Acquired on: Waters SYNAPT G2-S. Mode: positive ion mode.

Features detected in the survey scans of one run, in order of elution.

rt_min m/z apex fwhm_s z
11.70 176.115 1.7e3 9 -
11.70 609.399 1.6e3 9 2
11.70 287.199 1.5e3 7 -
11.70 159.111 8.9e2 12 -
11.73 430.397 9.5e3 6 1
11.73 275.110 5.2e3 9 1
11.73 209.150 3.2e3 6 -
11.73 587.383 2.6e3 9 -
11.73 177.122 1.6e3 12 -
11.73 413.144 1.6e3 24 -
11.73 241.214 1.5e3 11 -
11.73 311.296 9.3e2 15 -
11.77 565.370 4.5e3 8 2
11.77 543.355 3.8e3 15 2
11.77 283.079 3.7e3 11 1
11.77 1024.665 7.4e2 9 -
11.80 521.340 5.2e3 11 2
11.80 457.300 4.4e3 9 1
11.80 499.326 4.3e3 9 1
11.80 479.280 2.9e3 9 -
11.80 980.640 1.8e3 9 1
11.80 297.217 1.6e3 11 -
11.80 293.210 1.2e3 25 -
11.80 920.599 1.0e3 9 -
11.80 495.250 9.9e2 17 -
11.80 534.842 9.7e2 8 -
11.80 512.826 8.5e2 8 2
11.80 605.372 8.1e2 6 -
11.83 936.610 4.1e3 9 1
11.83 477.311 4.0e3 11 2
11.83 561.247 3.1e3 11 -
11.83 105.063 2.8e3 11 -
11.83 556.288 2.3e3 7 -
11.83 876.565 2.0e3 9 -
11.83 284.295 1.6e3 19 -
11.83 490.814 1.6e3 15 2
11.83 257.189 1.4e3 11 -
11.83 219.171 1.4e3 13 -
11.83 423.280 1.3e3 11 -
11.83 455.299 1.3e3 11 2
